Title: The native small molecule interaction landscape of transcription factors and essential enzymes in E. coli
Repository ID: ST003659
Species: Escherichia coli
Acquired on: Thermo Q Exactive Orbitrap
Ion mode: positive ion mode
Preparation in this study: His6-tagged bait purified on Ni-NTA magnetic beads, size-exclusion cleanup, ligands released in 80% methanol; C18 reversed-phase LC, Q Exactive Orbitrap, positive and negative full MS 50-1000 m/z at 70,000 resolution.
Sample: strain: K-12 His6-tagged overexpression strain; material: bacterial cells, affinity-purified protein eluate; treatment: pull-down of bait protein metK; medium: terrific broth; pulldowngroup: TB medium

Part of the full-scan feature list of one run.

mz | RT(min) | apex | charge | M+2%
118.156 | 2.18 | 1.8e5 | - | -
265.364 | 2.18 | 1.4e5 | - | -
235.334 | 2.20 | 8.3e4 | - | -
290.883 | 2.22 | 1.4e5 | - | -
118.157 | 2.26 | 1.4e5 | - | -
126.127 | 2.31 | 1.0e5 | - | -
186.221 | 2.37 | 7.5e4 | - | -
203.247 | 2.43 | 3.3e5 | - | -
362.194 | 2.45 | 1.7e5 | - | -
160.133 | 2.45 | 8.9e4 | - | -
302.100 | 2.50 | 3.0e5 | - | -
217.047 | 2.54 | 9.7e4 | - | -
216.050 | 2.56 | 9.8e4 | - | -
156.990 | 2.56 | 9.8e4 | - | -
261.073 | 2.56 | 8.3e4 | - | -
321.167 | 2.58 | 3.0e5 | - | -
177.055 | 2.58 | 2.1e5 | - | -
155.920 | 2.60 | 1.1e5 | - | -
218.082 | 2.67 | 2.7e5 | - | -
709.150 | 2.67 | 1.4e5 | - | -
323.162 | 2.69 | 1.4e5 | - | -
265.136 | 2.69 | 1.4e5 | - | -
304.096 | 2.71 | 1.5e5 | - | -
118.089 | 2.75 | 1.4e5 | - | -
265.129 | 2.80 | 1.0e5 | - | -
265.365 | 2.82 | 1.3e5 | - | -
265.132 | 2.84 | 1.6e5 | - | -
118.088 | 2.86 | 2.2e5 | - | -
116.962 | 2.88 | 1.1e5 | - | -
235.139 | 2.90 | 9.2e4 | - | -
115.964 | 2.90 | 8.9e4 | - | -
293.172 | 2.92 | 1.0e5 | - | -
265.361 | 2.95 | 1.6e5 | - | -
156.990 | 3.03 | 1.1e5 | - | -
118.156 | 3.12 | 2.2e5 | - | -
199.073 | 3.14 | 1.1e5 | - | -
156.078 | 3.14 | 1.0e5 | - | -
258.216 | 3.22 | 1.2e5 | - | -
492.403 | 3.29 | 2.0e5 | - | -
157.988 | 3.42 | 1.4e5 | - | -
183.185 | 3.42 | 1.2e5 | - | -
118.088 | 3.46 | 2.2e5 | - | -
265.135 | 3.46 | 1.4e5 | - | -
118.157 | 3.52 | 2.1e5 | - | -
150.127 | 3.57 | 2.6e5 | - | -
164.127 | 3.65 | 2.3e5 | - | -
252.119 | 3.71 | 7.8e4 | - | -
118.087 | 3.78 | 2.0e5 | - | -
265.132 | 3.82 | 1.5e5 | - | -
203.243 | 3.89 | 1.2e5 | - | -
265.366 | 3.91 | 1.2e5 | - | -
235.336 | 3.91 | 8.0e4 | - | -
118.088 | 3.93 | 2.6e5 | - | -
170.177 | 3.95 | 1.9e5 | - | -
403.175 | 3.97 | 2.9e5 | - | -
199.216 | 3.99 | 3.9e5 | - | -
235.142 | 3.99 | 1.2e5 | - | -
509.139 | 3.99 | 7.7e4 | - | -
317.218 | 4.03 | 7.3e4 | - | -
469.147 | 4.06 | 1.5e5 | - | -
265.363 | 4.08 | 1.5e5 | - | -
118.157 | 4.10 | 2.3e5 | - | -
265.129 | 4.16 | 9.1e4 | - | -
553.129 | 4.16 | 7.7e4 | - | -
265.134 | 4.31 | 1.6e5 | - | -
235.143 | 4.50 | 1.3e5 | - | -
265.358 | 4.50 | 8.3e4 | - | -
178.158 | 4.59 | 1.4e5 | - | -
203.243 | 4.59 | 8.4e4 | - | -
118.087 | 4.67 | 1.7e5 | - | -
369.313 | 4.70 | 1.6e5 | - | -
265.130 | 4.70 | 1.0e5 | - | -
164.143 | 4.72 | 1.3e5 | - | -
364.187 | 4.78 | 7.5e4 | - | -
118.157 | 4.80 | 2.5e5 | - | -
363.183 | 4.91 | 2.8e5 | - | -
480.298 | 4.93 | 1.1e5 | - | -
118.157 | 5.06 | 2.7e5 | - | -
118.089 | 5.06 | 2.4e5 | - | -
235.335 | 5.06 | 1.7e5 | - | -
235.143 | 5.06 | 1.5e5 | - | -
381.190 | 5.14 | 1.0e5 | - | -
265.365 | 5.23 | 1.3e5 | - | -
265.132 | 5.25 | 1.5e5 | - | -
397.136 | 5.25 | 1.0e5 | - | -
183.149 | 5.27 | 1.1e5 | - | -
366.149 | 5.27 | 7.4e4 | - | -
118.088 | 5.29 | 2.7e5 | - | -
300.264 | 5.29 | 9.0e4 | - | -
459.110 | 5.31 | 8.1e4 | - | -
361.149 | 5.38 | 1.1e5 | - | -
116.143 | 5.46 | 5.4e6 | 1 | -
279.263 | 5.46 | 1.5e5 | - | -
120.138 | 5.46 | 8.3e4 | - | -
160.133 | 5.46 | 7.7e4 | - | -
536.233 | 5.53 | 1.1e5 | - | -
383.329 | 5.55 | 1.5e5 | - | -
186.109 | 5.61 | 2.3e5 | - | -
267.246 | 5.61 | 8.9e4 | - | -
203.242 | 5.63 | 1.2e5 | - | -
480.298 | 5.63 | 1.0e5 | - | -
146.153 | 5.65 | 1.3e5 | - | -
234.917 | 5.67 | 8.5e4 | - | -
180.096 | 5.69 | 5.0e5 | - | -
141.107 | 5.69 | 2.6e5 | - | -
286.060 | 5.69 | 2.2e5 | - | -
208.937 | 5.69 | 8.4e4 | - | -
118.086 | 5.72 | 1.1e5 | - | -
403.176 | 5.74 | 2.7e5 | - | -
298.215 | 5.74 | 1.0e5 | - | -
128.953 | 5.76 | 8.2e5 | - | -
124.109 | 5.76 | 3.4e5 | - | -
246.068 | 5.76 | 2.4e5 | - | -
168.945 | 5.76 | 9.2e4 | - | -
274.909 | 5.76 | 9.2e4 | - | -
178.158 | 5.78 | 3.3e5 | 1 | -
469.147 | 5.80 | 1.4e5 | - | -
392.024 | 5.80 | 8.5e4 | - | -
297.211 | 5.82 | 7.6e5 | - | -
363.183 | 5.82 | 2.9e5 | - | -
118.088 | 5.84 | 3.2e5 | - | -
265.365 | 5.86 | 1.2e5 | - | -
468.331 | 5.86 | 8.7e4 | - | -
118.089 | 5.89 | 2.5e5 | - | -
156.078 | 5.91 | 7.4e4 | - | -
293.243 | 5.95 | 7.9e4 | - | -
377.178 | 5.97 | 8.5e4 | - | -
235.140 | 6.01 | 1.6e5 | - | -
287.232 | 6.06 | 8.9e4 | - | -
118.158 | 6.08 | 2.7e5 | - | -
118.156 | 6.14 | 3.3e5 | - | -
342.196 | 6.14 | 7.9e4 | - | -
1067.416 | 6.16 | 9.0e4 | - | -
386.373 | 6.18 | 1.1e5 | - | -
238.246 | 6.23 | 1.1e5 | - | -
397.344 | 6.27 | 1.8e5 | - | -
265.134 | 6.29 | 1.5e5 | - | -
118.088 | 6.35 | 3.7e5 | - | -
235.141 | 6.35 | 2.1e5 | - | -
324.169 | 6.35 | 8.6e4 | - | -
321.183 | 6.37 | 1.9e6 | - | -
235.330 | 6.39 | 1.2e5 | - | -
265.359 | 6.39 | 8.4e4 | - | -
209.201 | 6.44 | 1.5e5 | - | -
186.110 | 6.44 | 1.0e5 | - | -
152.070 | 6.44 | 9.0e4 | - | -
265.363 | 6.46 | 1.6e5 | - | -
204.251 | 6.46 | 7.9e4 | - | -
124.109 | 6.48 | 1.2e5 | - | -
255.219 | 6.48 | 7.5e4 | - | -
117.986 | 6.48 | 7.3e4 | - | -
365.147 | 6.50 | 3.3e5 | - | -
128.953 | 6.50 | 8.0e4 | - | -
118.156 | 6.52 | 4.1e5 | - | -
425.376 | 6.56 | 2.4e5 | - | -
458.338 | 6.56 | 1.4e5 | - | -
445.125 | 6.56 | 7.9e4 | - | -
118.150 | 6.58 | 8.2e4 | - | -
367.148 | 6.60 | 4.5e5 | - | -
118.157 | 6.60 | 3.5e5 | - | -
483.381 | 6.60 | 1.0e5 | - | -
403.109 | 6.60 | 9.3e4 | - | -
366.149 | 6.64 | 2.3e5 | - | -
268.256 | 6.67 | 2.3e5 | - | -
118.089 | 6.69 | 4.6e5 | - | -
265.135 | 6.69 | 1.5e5 | - | -
218.189 | 6.69 | 1.0e5 | - | -
203.247 | 6.73 | 2.8e5 | - | -
118.020 | 6.73 | 8.4e4 | - | -
369.150 | 6.75 | 2.4e5 | - | -
121.130 | 6.75 | 9.7e4 | - | -
329.246 | 6.75 | 8.4e4 | - | -
425.376 | 6.77 | 2.8e6 | 1 | -
441.371 | 6.77 | 7.3e5 | 1 | -
364.148 | 6.77 | 3.0e5 | - | -
118.225 | 6.77 | 8.0e4 | - | -
322.185 | 6.79 | 3.4e5 | - | -
534.354 | 6.79 | 2.3e5 | - | -
238.246 | 6.79 | 1.6e5 | - | -
359.134 | 6.79 | 9.8e4 | - | -
232.087 | 6.79 | 9.0e4 | - | -
362.133 | 6.81 | 7.5e4 | - | -
118.087 | 6.85 | 3.8e5 | - | -
235.139 | 6.85 | 2.6e5 | - | -
118.156 | 6.87 | 5.3e5 | - | -
578.380 | 6.87 | 3.4e5 | - | -
361.149 | 6.87 | 3.2e5 | - | -
550.268 | 6.87 | 1.2e5 | - | -
116.143 | 6.89 | 2.6e6 | 1 | -
118.090 | 6.89 | 4.0e5 | - | -
164.143 | 6.89 | 1.1e5 | - | -
255.219 | 6.89 | 8.0e4 | - | -
401.108 | 6.92 | 7.4e4 | - | -
319.167 | 6.94 | 2.4e5 | - | -
622.406 | 6.94 | 2.1e5 | - | -
141.102 | 6.96 | 1.2e5 | - | -
235.143 | 6.98 | 2.9e5 | - | -
319.190 | 6.98 | 2.0e5 | - | -
1067.352 | 7.00 | 1.6e5 | - | -
265.133 | 7.00 | 1.4e5 | - | -
365.133 | 7.00 | 9.7e4 | - | -
363.131 | 7.00 | 9.0e4 | - | -
363.147 | 7.02 | 2.2e5 | - | -
547.412 | 7.02 | 1.4e5 | - | -
877.817 | 7.02 | 8.7e4 | - | -
123.091 | 7.04 | 1.1e5 | - | -
118.157 | 7.06 | 6.4e5 | - | -
235.334 | 7.06 | 3.3e5 | - | -
118.087 | 7.06 | 2.5e5 | - | -
381.127 | 7.06 | 8.8e4 | - | -
265.364 | 7.08 | 1.3e5 | - | -
342.196 | 7.08 | 7.4e4 | - | -
118.094 | 7.10 | 1.2e5 | - | -
181.131 | 7.14 | 9.2e4 | - | -
343.295 | 7.16 | 1.1e6 | - | -
460.410 | 7.16 | 8.0e5 | 1 | -
444.415 | 7.16 | 4.7e5 | - | -
608.391 | 7.16 | 1.2e5 | - | -
118.088 | 7.21 | 5.8e5 | - | -
513.407 | 7.23 | 9.3e4 | - | -
501.407 | 7.25 | 7.5e6 | 1 | 7
517.402 | 7.25 | 1.8e6 | 1 | -
533.397 | 7.25 | 9.1e5 | 1 | -
523.373 | 7.25 | 4.4e5 | 1 | -
390.264 | 7.25 | 3.7e5 | - | -
292.180 | 7.25 | 1.7e5 | - | -
475.614 | 7.25 | 1.4e5 | - | -
469.403 | 7.26 | 1.9e8 | 1 | 3
485.397 | 7.26 | 4.2e7 | 1 | 3
501.392 | 7.26 | 1.6e7 | 1 | 3
574.264 | 7.26 | 4.2e5 | - | -
441.370 | 7.26 | 3.3e5 | - | -
789.527 | 7.26 | 2.8e5 | - | -
155.154 | 7.26 | 1.8e5 | - | -
293.243 | 7.26 | 1.2e5 | - | -
666.433 | 7.28 | 1.7e5 | - | -
265.362 | 7.28 | 1.3e5 | - | -
121.130 | 7.28 | 1.1e5 | - | -
488.299 | 7.30 | 3.8e6 | 1 | 6
526.276 | 7.30 | 1.1e6 | 1 | -
460.268 | 7.30 | 5.7e5 | - | -
235.139 | 7.30 | 3.5e5 | - | -
192.174 | 7.30 | 1.4e5 | - | -
118.020 | 7.30 | 1.1e5 | - | -
409.161 | 7.32 | 1.4e6 | 1 | -
525.428 | 7.32 | 1.3e6 | - | -
504.294 | 7.32 | 6.8e5 | - | -
235.333 | 7.32 | 4.1e5 | - | -
754.484 | 7.32 | 2.1e5 | - | -
468.331 | 7.32 | 1.5e5 | - | -
842.536 | 7.34 | 1.5e5 | - | -
365.133 | 7.34 | 1.3e5 | - | -
516.315 | 7.34 | 1.2e5 | - | -
164.143 | 7.37 | 1.2e5 | - | -
515.423 | 7.39 | 1.3e7 | 1 | 3
569.394 | 7.39 | 2.5e5 | - | -
531.418 | 7.41 | 3.3e6 | 1 | -
547.413 | 7.41 | 2.1e6 | 1 | -
235.143 | 7.41 | 4.8e5 | - | -
483.418 | 7.41 | 4.0e5 | - | -
518.422 | 7.41 | 1.9e5 | - | -
877.775 | 7.41 | 1.3e5 | - | -
258.216 | 7.41 | 1.1e5 | - | -
513.428 | 7.43 | 7.8e5 | - | -
118.088 | 7.43 | 7.7e5 | - | -
732.523 | 7.43 | 1.3e5 | - | -
290.268 | 7.46 | 1.0e5 | - | -
203.243 | 7.48 | 1.4e5 | - | -
118.094 | 7.48 | 1.3e5 | - | -
477.379 | 7.50 | 1.8e6 | 1 | -
118.157 | 7.50 | 7.6e5 | - | -
493.373 | 7.50 | 6.0e5 | - | -
557.454 | 7.50 | 3.3e5 | - | -
118.225 | 7.50 | 9.6e4 | - | -
329.246 | 7.50 | 7.9e4 | - | -
123.091 | 7.52 | 1.4e5 | - | -
541.439 | 7.52 | 1.0e5 | - | -
529.439 | 7.54 | 4.8e7 | 1 | 4
545.433 | 7.54 | 1.3e7 | 1 | 5
488.313 | 7.54 | 9.2e5 | - | -
583.410 | 7.54 | 5.1e5 | 1 | -
561.428 | 7.56 | 7.8e6 | 1 | 6
497.433 | 7.56 | 2.2e6 | 1 | -
513.429 | 7.56 | 6.0e5 | 1 | -
488.441 | 7.56 | 4.0e5 | - | -
371.326 | 7.56 | 3.6e5 | - | -
516.331 | 7.58 | 8.2e6 | 1 | -
532.326 | 7.58 | 2.4e6 | 1 | -
554.307 | 7.58 | 7.9e5 | - | -
488.298 | 7.58 | 7.4e5 | - | -
437.192 | 7.58 | 5.2e5 | - | -
689.533 | 7.60 | 4.4e5 | 1 | -
645.507 | 7.60 | 1.7e5 | - | -
255.219 | 7.60 | 1.2e5 | - | -
705.528 | 7.63 | 1.8e5 | - | -
733.558 | 7.65 | 6.4e5 | 1 | -
777.585 | 7.65 | 5.0e5 | - | -
118.020 | 7.65 | 1.2e5 | - | -
543.454 | 7.67 | 1.3e7 | 1 | 5
559.449 | 7.67 | 3.5e6 | 1 | 6
575.443 | 7.67 | 2.8e6 | 1 | -
546.453 | 7.67 | 1.4e5 | - | -
511.449 | 7.71 | 3.9e5 | - | -
117.986 | 7.73 | 1.7e5 | - | -
390.285 | 7.73 | 9.5e4 | - | -
425.376 | 7.73 | 9.2e4 | - | -
541.459 | 7.75 | 3.2e6 | 1 | -
557.454 | 7.75 | 7.5e5 | - | -
573.449 | 7.75 | 6.9e5 | - | -
235.335 | 7.77 | 4.3e5 | - | -
258.222 | 7.79 | 5.8e5 | - | -
141.107 | 7.79 | 1.7e5 | - | -
677.536 | 7.81 | 1.5e6 | 1 | -
709.526 | 7.81 | 8.2e5 | - | -
693.531 | 7.81 | 7.2e5 | - | -
585.485 | 7.83 | 2.5e6 | 1 | -
601.480 | 7.83 | 6.8e5 | - | -
242.283 | 7.85 | 1.1e7 | 1 | 2
257.219 | 7.85 | 3.7e6 | - | -
118.156 | 7.85 | 9.4e5 | - | -
238.245 | 7.87 | 3.1e5 | - | -
629.512 | 7.89 | 1.3e6 | - | -
645.507 | 7.89 | 2.7e5 | - | -
292.274 | 7.89 | 1.9e5 | - | -
118.088 | 7.91 | 8.9e5 | - | -
1377.089 | 7.91 | 8.5e4 | - | -
673.538 | 7.93 | 6.4e5 | - | -
279.263 | 7.93 | 4.0e5 | - | -
705.527 | 7.93 | 2.8e5 | - | -
329.245 | 7.93 | 1.2e5 | - | -
353.207 | 7.95 | 1.7e5 | - | -
292.179 | 7.97 | 1.6e5 | - | -
523.374 | 8.01 | 2.1e5 | - | -
118.225 | 8.01 | 1.6e5 | - | -
121.130 | 8.03 | 1.1e5 | - | -
235.140 | 8.05 | 4.9e5 | - | -
518.406 | 8.05 | 1.3e5 | - | -
531.435 | 8.05 | 9.6e4 | - | -
180.101 | 8.07 | 2.1e5 | - | -
164.143 | 8.09 | 1.5e5 | - | -
516.472 | 8.11 | 5.1e5 | - | -
642.398 | 8.11 | 4.8e5 | - | -
192.174 | 8.11 | 1.1e5 | - | -
450.319 | 8.13 | 1.4e5 | - | -
504.392 | 8.21 | 1.1e5 | - | -
235.143 | 8.25 | 6.4e5 | - | -
232.086 | 8.25 | 2.2e5 | - | -
269.185 | 8.25 | 2.2e5 | - | -
568.476 | 8.26 | 4.0e5 | - | -
533.397 | 8.28 | 6.9e5 | - | -
118.225 | 8.28 | 1.2e5 | - | -
531.446 | 8.28 | 1.0e5 | - | -
242.283 | 8.30 | 5.0e7 | 1 | 2
748.555 | 8.30 | 8.1e5 | 1 | -
792.581 | 8.30 | 6.1e5 | 1 | -
808.575 | 8.30 | 4.6e5 | - | -
548.415 | 8.30 | 3.8e5 | - | -
142.158 | 8.30 | 3.2e5 | - | -
764.548 | 8.30 | 2.9e5 | - | -
836.607 | 8.30 | 2.8e5 | - | -
141.102 | 8.30 | 2.3e5 | - | -
704.529 | 8.32 | 8.5e5 | 1 | -
660.503 | 8.32 | 7.0e5 | 1 | -
389.282 | 8.32 | 5.2e5 | - | -
676.498 | 8.32 | 4.7e5 | - | -
720.524 | 8.32 | 4.5e5 | - | -
632.472 | 8.32 | 2.9e5 | - | -
576.447 | 8.32 | 2.8e5 | - | -
625.553 | 8.32 | 2.0e5 | - | -
588.446 | 8.32 | 2.0e5 | - | -
146.153 | 8.32 | 1.9e5 | - | -
118.088 | 8.38 | 9.4e5 | - | -
1264.838 | 8.38 | 9.2e5 | - | -
1353.914 | 8.38 | 4.5e5 | 1 | -
1308.865 | 8.38 | 3.3e5 | - | -
1352.889 | 8.38 | 2.2e5 | - | -
1368.886 | 8.38 | 2.0e5 | - | -
390.285 | 8.38 | 1.4e5 | - | -
1044.708 | 8.40 | 4.7e6 | 1 | 18
956.656 | 8.40 | 4.5e6 | 1 | 24
1000.682 | 8.40 | 4.5e6 | 1 | 17
912.629 | 8.40 | 3.4e6 | 1 | 21
1088.734 | 8.40 | 3.3e6 | 1 | -
1016.676 | 8.40 | 2.4e6 | 1 | -
1132.760 | 8.40 | 2.4e6 | - | -
972.650 | 8.40 | 2.3e6 | 1 | 20
1060.702 | 8.40 | 2.2e6 | 1 | 24
1104.729 | 8.40 | 2.1e6 | 1 | 20
868.603 | 8.40 | 2.1e6 | 1 | -
1176.786 | 8.40 | 1.9e6 | - | -
1148.754 | 8.40 | 1.8e6 | 1 | 25
928.624 | 8.40 | 1.5e6 | 1 | -
1192.781 | 8.40 | 1.3e6 | 1 | -
1220.812 | 8.40 | 1.2e6 | - | -
1221.838 | 8.40 | 1.0e6 | 1 | 27
1236.807 | 8.40 | 9.0e5 | 1 | -
1265.869 | 8.40 | 8.9e5 | 1 | 20
884.598 | 8.40 | 8.0e5 | 1 | -
1309.892 | 8.40 | 6.3e5 | 1 | 34
824.577 | 8.40 | 6.0e5 | - | -
